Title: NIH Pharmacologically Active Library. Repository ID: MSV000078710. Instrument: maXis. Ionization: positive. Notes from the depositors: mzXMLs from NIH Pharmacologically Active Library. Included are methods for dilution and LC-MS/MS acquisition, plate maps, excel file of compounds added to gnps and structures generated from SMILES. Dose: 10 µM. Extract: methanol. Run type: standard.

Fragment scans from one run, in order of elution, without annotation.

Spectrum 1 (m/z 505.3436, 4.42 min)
134.9045  90
142.9572  82
187.0402  60
198.1453  90
283.2775  100
297.8751  57
299.2197  85
310.9694  63
316.9326  60
337.1070  78
350.8676  73
388.3970  87
388.8051  58
392.8893  63
403.0774  60
444.0596  88
449.1594  62
454.4411  67
473.6606  57
488.1594  70
492.9908  60
502.9437  57

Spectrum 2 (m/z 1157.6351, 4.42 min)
338.0871  4
472.0463  5
495.2117  4
505.4106  4
507.6054  4
563.6343  5
586.0178  4
586.4852  5
590.3026  100
591.3000  49
591.7604  4
592.2995  16
593.0828  4
593.3138  9
594.3215  5
621.8113  5
666.8383  4
781.7378  4
788.2397  4
792.6155  5
837.5688  4
958.1470  5

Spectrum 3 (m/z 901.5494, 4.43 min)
126.0955  23
129.9847  17
132.9858  18
137.0513  18
146.9974  18
154.1552  20
193.1096  27
239.2193  20
250.9022  22
251.1828  22
330.1166  45
334.2138  100
335.2227  39
418.9136  20
467.2396  55
568.3213  50
569.3154  47
570.3224  25
574.6880  23
590.3107  19
593.1507  21
625.3002  18

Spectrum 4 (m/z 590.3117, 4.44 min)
111.9468  49
124.0698  50
138.1298  50
152.1453  68
200.0684  56
202.1237  49
206.0388  49
221.1030  52
228.0867  56
250.0979  64
261.1833  70
261.2083  52
298.1429  54
303.2073  79
304.1950  54
338.0734  96
426.1218  100
480.2855  52
489.2254  64
517.2064  65
572.2982  62
588.4290  51

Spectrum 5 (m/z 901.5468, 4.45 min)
138.1345  6
183.0953  8
237.0907  8
273.0605  6
330.1161  17
331.1139  17
332.1136  10
334.2162  100
335.2157  27
399.2372  6
419.4024  6
467.2373  27
467.3144  6
468.2423  10
469.2492  7
568.3193  42
569.3168  17
590.2554  6
590.3031  11
591.3030  9
592.2928  6
682.7097  6

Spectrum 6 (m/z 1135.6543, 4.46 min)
135.0455  2
239.2120  2
240.2180  1
330.1154  45
331.1167  12
332.1134  3
399.2457  2
467.2372  47
468.2390  12
469.2365  5
470.2423  2
568.3188  100
569.1873  1
569.3227  37
570.3220  12
571.3201  2
572.3138  1

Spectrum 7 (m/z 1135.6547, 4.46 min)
123.0285  1
135.0434  7
138.1282  2
202.0842  1
239.2111  4
312.1074  2
330.1161  86
331.1186  17
332.1111  5
333.1165  1
399.2434  3
400.2449  1
467.2349  55
468.2382  17
469.2361  6
470.2346  1
550.3110  1
568.3196  100
569.3245  39
570.3205  12
571.3267  3
572.3211  1

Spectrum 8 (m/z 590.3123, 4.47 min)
134.9923  46
152.1468  52
160.1101  68
200.0686  81
203.1294  51
238.9668  44
257.1678  45
261.1956  53
262.1895  45
303.2040  100
334.1025  44
336.1096  81
338.0804  69
352.0894  72
357.2059  46
357.2315  45
421.1037  44
448.2127  49
480.2766  50
488.5374  46
516.2443  60
572.2911  69

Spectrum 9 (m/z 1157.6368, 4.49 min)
133.9859  2
161.2100  2
228.0492  2
275.9821  2
335.1692  2
352.0913  3
380.0715  3
416.4647  2
445.9402  3
452.7242  2
538.0470  3
543.2254  2
557.3060  2
572.2903  2
578.5685  3
582.8226  3
590.3007  100
591.3032  35
592.2980  11
593.3003  6
599.9754  2
846.7171  2

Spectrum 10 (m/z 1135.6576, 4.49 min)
135.0385  27
192.0490  31
210.1183  34
218.8771  38
239.2068  24
329.2202  25
330.1095  69
331.1259  27
380.7625  27
467.2339  54
468.2329  27
510.6994  23
568.3229  100
570.3093  41
590.2311  22
629.9819  23
672.6840  26
799.4039  26
845.2467  24
859.1910  23
900.5732  26
942.5316  30

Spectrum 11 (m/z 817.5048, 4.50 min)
107.9670  6
167.1414  6
200.0690  7
276.2434  7
337.0995  5
339.0793  6
413.8976  6
492.2426  6
516.1426  5
517.2148  5
534.2409  6
538.6843  6
540.4550  6
566.2121  5
572.2777  7
590.1489  7
590.3011  100
591.3051  42
592.3000  11
593.3104  8
603.7009  7
682.4340  6

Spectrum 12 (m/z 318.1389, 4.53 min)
102.0428  26
121.0095  23
129.0716  30
131.0440  30
163.0360  100
173.0986  24
174.0320  30
190.0652  51
194.1035  28
206.0492  28
207.0911  24
208.0632  24
213.0652  26
221.0806  45
229.0478  32
230.9131  25
233.0867  24
234.1057  34
261.0624  26
292.0908  22
307.0852  43
316.1247  22

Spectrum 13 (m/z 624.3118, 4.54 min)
153.1414  33
181.1332  34
183.1513  31
200.0755  33
211.1444  68
225.1030  32
226.1074  24
228.0665  27
241.1035  38
243.1136  32
252.0898  33
253.0912  50
255.1028  25
281.0870  55
291.1688  100
292.1759  35
307.1143  27
350.1495  48
351.1516  33
369.1583  34
378.1440  34
396.1517  29

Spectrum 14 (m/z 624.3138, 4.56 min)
51.8959  18
146.1012  19
153.1338  24
181.1348  70
200.0712  38
205.0972  18
209.1275  58
211.1443  46
226.1125  24
228.0649  19
247.0833  19
254.1079  22
271.1054  18
281.1277  20
291.1707  100
292.1596  28
307.1019  31
322.1515  28
325.1128  25
338.1602  21
378.1422  47
379.1449  22

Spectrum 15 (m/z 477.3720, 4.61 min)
140.0945  13
154.8700  11
157.0473  13
173.0542  15
195.1087  11
196.0996  13
225.2565  13
235.1210  13
246.2234  12
249.1427  10
250.1112  12
250.1768  100
251.1781  22
252.1772  11
279.0854  13
298.9956  13
302.1563  12
305.1841  11
337.2419  11
380.9837  12
415.2347  14
475.2684  13

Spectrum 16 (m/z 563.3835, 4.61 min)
134.1702  9
186.0451  8
189.0186  7
197.9714  8
199.0314  6
215.1184  7
229.0751  7
230.9193  10
250.1749  11
251.1920  7
261.1784  10
280.2237  6
327.2188  7
359.2414  7
359.9207  8
371.2454  6
371.8708  8
395.4771  8
414.9832  6
486.5288  7
489.0959  10
563.3757  100

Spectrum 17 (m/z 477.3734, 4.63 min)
71.9113  7
133.0821  9
144.9750  6
162.9812  10
167.0771  9
193.0349  10
207.7621  9
208.0635  10
210.2337  10
212.1195  8
249.1648  9
250.1775  100
251.1802  9
277.0412  6
280.1573  7
295.2050  9
313.1102  12
314.8595  6
351.2702  6
358.2351  12
473.2445  6
475.3251  6

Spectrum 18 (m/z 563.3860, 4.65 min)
47.0072  95
209.1644  67
243.9987  87
249.9130  72
252.0982  69
296.9172  79
308.9717  77
317.0776  97
324.7502  90
337.9916  69
369.1164  72
378.3080  75
415.3199  100
441.0613  87
446.8694  87
454.4534  69
456.4497  72
464.0199  69
467.2797  97
490.1530  77
508.3137  74
532.3007  97

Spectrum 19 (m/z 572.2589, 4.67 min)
135.0457  30
137.0558  29
152.0618  34
187.0047  32
221.0643  29
251.1132  29
261.0691  30
262.1894  37
264.0772  100
265.0785  44
267.0717  40
267.1042  32
269.0529  30
296.8829  34
316.1108  32
318.1381  28
330.1060  57
332.1081  47
410.0839  42
467.2410  32
469.2479  46
570.3226  44

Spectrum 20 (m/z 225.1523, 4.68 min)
82.0136  19
95.0867  24
104.9565  26
107.0827  22
108.0745  19
123.0874  33
139.0341  28
144.0657  26
144.0872  22
149.0913  58
151.0792  22
163.1539  18
164.1801  21
169.0793  24
171.1058  27
177.0885  38
181.9954  20
184.9663  28
195.0987  47
196.1220  20
210.1249  100
225.1523  46

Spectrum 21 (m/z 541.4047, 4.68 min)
56.9213  40
123.0278  38
135.0500  40
138.1250  49
186.0397  36
199.0708  38
211.0829  39
243.0762  39
275.8862  39
282.0993  43
291.9176  48
300.1010  100
301.1191  37
302.1008  48
307.7695  38
316.0931  52
386.4693  38
437.2222  67
438.2319  73
451.4841  38
493.9984  38
504.7794  40

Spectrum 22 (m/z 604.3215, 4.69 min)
72.0615  26
211.1418  25
221.1048  67
235.0906  31
237.0934  28
237.1274  32
247.0835  28
250.1648  24
251.0821  26
252.1293  26
263.0844  35
265.1108  24
278.0624  28
281.1208  58
283.0830  26
287.1831  26
292.2533  27
296.1348  100
297.0909  24
320.1078  27
321.1199  25
590.1729  30

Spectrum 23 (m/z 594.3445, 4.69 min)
118.1217  19
123.0300  19
159.0791  21
160.0748  19
186.0940  26
190.1587  22
191.1618  28
196.0774  24
205.1740  24
209.1327  23
224.0767  22
234.0694  21
249.0611  23
267.0750  22
312.1037  100
313.1109  24
330.1151  36
356.1300  33
359.2087  22
366.1094  21
493.2447  20
591.3242  21

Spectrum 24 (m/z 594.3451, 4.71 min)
76.0276  27
134.1012  26
160.0698  25
161.0394  24
180.0899  29
190.0655  32
190.1546  25
191.1655  26
203.0860  24
234.1730  25
249.0580  25
265.2191  26
266.9352  26
312.1037  69
313.1063  100
330.1128  45
331.1206  27
356.1242  50
357.1360  34
359.2152  40
365.3103  25
591.3117  25

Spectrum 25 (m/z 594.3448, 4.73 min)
123.0286  52
135.0416  88
137.0441  25
138.1254  32
150.1290  30
160.0743  32
161.0447  33
176.0771  23
180.0887  34
180.1394  23
190.1565  58
202.0861  33
209.1286  22
267.0734  31
312.1069  100
313.1045  61
356.1281  46
357.1334  34
358.1451  36
399.2401  23
493.2512  44
585.2320  23

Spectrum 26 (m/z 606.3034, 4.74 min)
150.1315  20
165.0252  22
181.1348  29
202.0754  23
211.1395  48
216.9086  21
221.1028  21
236.0947  37
237.1001  55
238.1063  24
263.0829  100
264.0921  45
265.1009  20
266.0676  23
268.1082  78
281.0956  31
283.1110  36
296.0952  26
309.1815  20
334.1757  24
352.1773  20
529.1827  23

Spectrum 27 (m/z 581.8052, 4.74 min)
135.0410  54
136.0487  19
141.0667  18
142.1396  25
177.1521  22
210.1297  24
211.1407  27
235.0875  19
241.9325  23
272.1074  19
283.9979  19
287.0549  25
330.1150  100
331.1183  26
356.9173  25
361.0544  21
368.1037  24
409.0205  21
416.7854  28
452.1862  21
467.2237  19
579.8183  23

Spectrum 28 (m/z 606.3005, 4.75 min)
151.0155  9
209.0750  9
209.1290  9
235.0845  16
236.0894  9
237.0957  12
248.0537  9
256.0845  9
263.0765  24
263.1182  13
264.0811  11
265.1268  9
266.0577  9
268.1082  100
269.1071  15
270.1148  18
280.1104  11
283.1129  9
296.1021  18
348.1309  10
538.2866  9
592.3067  9

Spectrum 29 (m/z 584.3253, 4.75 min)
135.0459  61
138.1273  19
142.0517  17
150.1314  17
193.0955  16
197.0679  15
208.1121  16
235.0856  15
237.0996  18
281.1139  16
310.9022  21
330.1122  100
331.1197  25
332.1422  17
345.6709  19
413.2011  15
418.2126  15
430.8344  15
467.2392  15
532.1902  15
535.2341  15
566.2116  16

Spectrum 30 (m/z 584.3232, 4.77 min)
123.0248  10
134.0687  7
135.0448  100
136.0547  7
138.1243  9
148.0802  7
152.1132  7
167.0794  7
179.0534  13
180.1338  8
202.0894  10
221.1145  7
223.2534  8
241.7343  7
245.7550  7
268.0645  7
330.1164  90
331.1183  24
332.1084  9
488.2157  7
539.1780  8
541.1902  7

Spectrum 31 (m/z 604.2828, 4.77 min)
135.0476  12
161.1794  11
209.1095  13
216.0417  12
227.0911  14
263.0798  18
268.1090  100
269.1147  39
277.1789  11
281.0908  12
285.1022  11
291.1643  19
293.0781  13
294.0925  14
296.1011  15
312.1009  19
320.1443  17
348.1302  20
376.1275  24
398.8880  13
427.4287  14
507.2593  12

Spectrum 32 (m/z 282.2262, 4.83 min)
99.1167  15
147.9858  14
154.8302  20
167.0799  20
168.0817  18
170.1730  16
178.9339  13
182.1002  24
184.1118  27
196.1121  14
197.1173  36
198.0525  15
198.1254  22
210.1273  28
210.9122  22
211.1377  15
211.9250  21
215.9335  15
219.0712  22
237.0750  16
252.1643  21
282.2248  100

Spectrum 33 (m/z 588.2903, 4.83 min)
58.8992  23
181.0701  22
183.1543  31
206.0928  26
209.1029  28
211.1436  61
221.0703  20
221.1045  22
222.0728  20
235.0864  50
236.0883  28
237.0993  50
238.1089  26
253.0975  20
263.0807  100
264.0825  58
279.1019  20
280.1076  20
287.7362  20
291.1664  21
331.8069  24
338.8994  19

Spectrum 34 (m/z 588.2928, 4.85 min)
58.9190  17
147.9082  23
165.0684  17
169.8537  21
182.0962  21
208.0659  19
209.1094  45
209.1293  31
211.1413  37
235.0860  98
236.0894  22
237.0996  76
238.1063  37
253.9149  20
263.0824  100
264.0806  45
278.0925  17
316.1421  21
360.1313  21
361.1370  18
540.1901  19
546.1645  18

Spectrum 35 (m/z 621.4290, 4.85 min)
161.8445  47
171.1479  42
199.2558  54
213.1609  43
220.9367  46
222.0742  47
235.0917  46
237.1024  46
238.1148  44
239.1171  55
254.1020  50
267.1168  45
268.1587  46
269.1288  75
291.1600  100
295.0060  56
312.1277  71
318.0985  44
367.1606  42
407.8132  48
438.8229  42
457.1380  43

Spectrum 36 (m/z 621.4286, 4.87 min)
153.0646  47
155.0705  41
205.0748  53
211.1465  74
212.1510  39
221.0719  65
236.1017  40
237.0982  100
249.0585  36
251.0792  63
267.0746  81
267.1169  45
276.0710  42
295.1083  78
315.1063  46
330.9698  37
331.2197  46
372.2466  39
431.1895  37
532.0889  37
542.1165  44
619.9106  43

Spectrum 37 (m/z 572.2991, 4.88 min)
135.0476  19
148.0850  15
178.0617  15
197.9628  14
220.0987  100
221.1037  14
223.0859  22
245.1469  19
254.0736  17
264.1039  17
265.1148  14
268.0741  15
270.8806  14
279.8471  18
314.0120  17
317.1343  17
331.1270  28
361.8487  14
427.7537  17
430.2394  16
507.9676  16
535.2245  16

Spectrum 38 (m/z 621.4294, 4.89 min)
132.8297  54
146.0602  60
155.0708  83
163.1235  60
169.0199  54
181.1378  93
184.0688  57
195.0644  92
221.0682  100
234.9687  60
253.0916  48
263.0862  62
272.1240  55
289.8573  61
292.1706  63
295.0991  52
296.1176  50
364.1700  53
366.0944  52
511.4148  54
525.4172  68
590.7728  62

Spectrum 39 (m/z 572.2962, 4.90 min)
79.0188  9
135.0408  9
137.0559  10
142.9357  11
200.1760  9
205.0740  14
206.0853  11
211.1398  12
220.0985  100
221.0994  18
223.0962  9
260.8859  11
264.1100  38
266.0833  9
271.9763  9
296.1154  11
331.1370  10
423.7914  9
450.0687  11
470.0892  10
474.2237  12
495.2425  9

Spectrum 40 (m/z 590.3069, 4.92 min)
98.0537  33
168.0794  33
191.0705  97
192.0753  85
193.0860  37
211.1431  41
218.0154  32
219.0707  47
220.1001  32
222.0603  34
228.0914  33
235.0864  100
236.0922  34
249.0601  32
265.1013  48
268.1008  33
279.0724  35
291.1675  33
317.1228  53
345.1340  35
414.1692  33
497.9126  37

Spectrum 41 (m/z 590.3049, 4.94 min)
154.0747  39
155.9493  41
180.1020  39
181.0863  34
181.1337  64
191.0740  63
192.0810  58
193.0818  34
194.0676  39
205.0770  39
209.1269  59
211.1453  34
219.0700  96
221.1085  100
223.0684  50
235.0815  47
236.0959  56
237.1030  36
238.1050  37
265.0963  63
273.1985  42
289.1426  35

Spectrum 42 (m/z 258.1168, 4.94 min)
100.9921  20
116.9436  20
121.0534  25
129.0178  100
131.0202  32
146.0721  17
146.0938  19
152.0448  19
165.0636  19
171.0570  25
173.0489  26
173.0804  22
186.0940  19
189.0570  18
199.0379  33
199.1353  17
200.0509  19
201.0314  18
202.0302  21
217.0474  34
218.0651  19
223.0765  18

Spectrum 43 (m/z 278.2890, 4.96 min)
95.0892  73
96.0927  32
98.0989  38
109.1018  38
111.1178  39
123.1183  37
134.1057  35
135.1171  32
146.0649  33
168.1747  30
171.0909  38
173.0542  30
175.9224  30
177.1706  31
177.9530  31
182.1900  100
190.9389  34
191.1838  45
196.2049  62
198.8153  58
206.0901  34
270.1510  31

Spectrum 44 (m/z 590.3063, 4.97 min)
153.1460  52
167.0718  51
184.1011  51
192.0721  86
208.0663  53
209.1270  49
211.1408  100
219.1127  53
235.0936  68
239.1113  49
249.0925  51
254.9534  61
262.1088  57
285.0823  59
312.1389  56
315.1121  53
331.2164  50
354.0995  51
378.2924  59
431.0453  54
528.1669  60
570.7722  62

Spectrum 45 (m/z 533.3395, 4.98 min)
97.0962  52
121.0972  52
142.9594  59
150.0535  100
170.9764  64
211.1379  65
223.0812  59
254.2008  80
278.2796  67
279.2917  53
293.1635  91
315.1066  61
332.1081  74
346.8266  65
404.9132  68
408.4291  94
408.6664  64
415.9529  58
421.1648  59
429.2758  62
486.2738  74
488.3128  67

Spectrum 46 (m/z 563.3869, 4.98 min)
134.0619  23
135.0442  50
138.1203  25
139.0740  25
152.0720  31
187.0754  31
209.1154  24
210.0980  23
239.2037  37
252.1171  30
260.1726  26
330.1169  100
331.1150  25
333.8841  26
348.2625  31
366.3417  25
390.8717  33
396.8042  24
424.7956  33
444.9823  25
464.0414  25
465.2106  40

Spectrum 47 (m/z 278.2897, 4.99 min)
67.9751  11
68.9285  11
74.9520  12
95.0867  51
96.0893  19
97.0991  11
109.1016  100
123.1192  25
124.1156  10
137.1355  13
140.8848  11
149.1307  12
165.1672  20
168.1787  23
182.1910  87
183.1980  24
196.2049  74
197.2096  25
200.9595  12
212.2440  10
219.0979  10
220.8277  11

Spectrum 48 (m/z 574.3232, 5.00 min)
154.0908  27
164.0653  27
177.1389  26
204.1006  25
210.0461  29
221.1066  28
244.1728  30
251.0817  26
255.1033  29
264.0762  49
279.2836  29
307.1411  31
330.1162  26
396.1622  32
404.6748  100
405.1688  57
405.6809  37
430.9338  32
473.7252  46
474.2321  51
484.8314  27
523.7795  28

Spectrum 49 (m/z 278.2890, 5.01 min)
52.9724  48
95.0888  100
100.1119  40
109.1000  78
110.1053  45
111.0723  50
120.0852  41
123.1177  65
129.0423  41
135.1193  65
137.1334  85
144.0585  50
149.9047  54
165.9238  45
179.9204  38
182.1888  54
183.1877  49
194.9057  38
196.2051  94
199.0313  38
204.9828  43
219.9235  51

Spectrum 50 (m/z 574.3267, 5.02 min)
135.0476  59
138.1273  54
181.1344  66
199.0425  53
223.0929  99
225.0921  59
255.0963  51
268.1114  62
397.1093  69
404.6809  100
405.1682  56
405.6943  57
443.0319  60
451.8560  51
473.0146  50
473.2321  91
473.7315  58
474.2408  53
475.1424  76
524.2676  54
524.7279  51
559.2006  53

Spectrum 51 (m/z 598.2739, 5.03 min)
129.8847  18
181.1317  18
184.0686  17
201.1032  18
211.1466  18
226.9562  20
235.0813  17
236.9862  17
258.9380  19
272.0777  17
290.0892  100
303.1672  19
303.7739  19
315.1170  21
380.0595  19
387.9376  18
408.9197  17
427.2148  20
437.1906  20
453.1472  21
484.1564  29
496.1991  20

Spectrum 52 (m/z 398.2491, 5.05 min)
99.0414  56
130.9598  64
191.0681  66
193.9261  58
203.0980  70
205.9100  59
211.1493  78
226.8633  66
229.1443  72
255.0614  64
255.8980  58
261.1847  53
272.7347  45
274.8918  100
279.0953  64
322.0513  62
327.8706  75
328.1193  50
337.2052  47
338.1487  41
341.0242  61
343.1851  45

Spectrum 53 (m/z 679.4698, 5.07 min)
276.1277  17
308.9019  13
330.1163  12
337.1360  13
369.1234  12
380.2810  12
385.9452  12
392.8654  11
408.0472  14
412.8253  14
423.2629  12
439.1992  18
440.3595  10
454.1863  10
472.8419  13
529.2242  10
535.0642  10
543.6893  15
603.4172  12
623.0573  11
651.6811  11
679.4618  100

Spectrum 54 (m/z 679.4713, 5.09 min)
125.0961  8
155.0633  10
180.9632  9
284.1556  8
330.0729  10
339.0866  12
371.2455  8
373.0463  9
417.1228  8
418.1519  8
438.1736  11
453.7706  9
486.1339  8
488.0667  8
526.9875  8
547.8973  10
548.1255  9
602.1418  9
603.4122  10
625.7477  9
677.3544  8
679.4616  100

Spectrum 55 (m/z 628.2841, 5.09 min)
181.1346  25
186.8061  28
195.1505  29
263.0829  26
274.0734  100
292.1660  25
304.1073  27
305.0312  29
314.7429  24
315.8880  24
318.0797  27
330.1721  27
348.1215  23
348.1889  23
381.0421  27
388.1183  32
433.8598  33
440.1506  28
461.8232  23
506.1756  26
581.2667  25
582.2412  26

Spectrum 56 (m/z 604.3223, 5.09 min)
67.8914  23
194.0545  57
206.0587  35
209.1346  26
212.0788  24
223.0873  65
234.0595  57
236.0646  52
237.1035  34
245.0717  31
251.1179  44
279.0817  51
279.1111  32
281.0890  33
282.1076  24
285.8961  23
291.1708  25
296.1370  100
297.1391  31
331.1072  32
376.1657  23
473.2185  23

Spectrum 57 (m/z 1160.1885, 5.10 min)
184.1497  22
223.1942  28
239.1586  100
240.1589  27
240.1928  29
291.1836  30
316.0861  24
483.1501  27
497.0378  23
531.8738  23
545.2079  22
558.2977  22
599.9412  22
603.8719  27
606.7757  24
617.1148  22
632.7272  25
687.3873  23
756.7158  22
800.7098  25
852.3555  23
937.5764  21

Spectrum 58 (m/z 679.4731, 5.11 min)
165.9854  65
193.0900  83
197.1098  73
210.0431  64
211.1425  68
212.9491  76
242.9210  64
255.0614  76
286.8154  65
290.9016  64
298.0567  68
316.0788  100
324.3628  71
343.0856  74
380.9564  64
442.7681  64
473.4304  88
509.6066  74
523.9031  79
543.2389  77
588.8582  68
596.8201  65

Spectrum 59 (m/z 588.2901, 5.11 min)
180.0844  41
181.1301  66
194.1091  38
197.0763  37
209.0743  39
211.1448  67
223.1008  36
230.9677  36
247.0642  43
250.0954  74
261.0657  34
262.0797  47
273.2027  34
277.1003  43
278.0924  84
279.0795  100
291.1838  47
292.1555  60
294.0296  44
362.1519  40
396.1581  36
418.3063  36

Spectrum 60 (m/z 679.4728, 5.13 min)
50.0037  100
107.9649  86
161.0937  73
184.9365  63
275.1363  64
307.7171  63
308.1397  61
311.1025  61
338.0758  66
354.8790  67
372.1242  66
389.9987  59
393.9825  64
427.8160  66
437.2014  71
440.1924  66
447.3745  76
480.8212  71
490.6643  63
604.8896  60
612.8209  59
668.9106  60
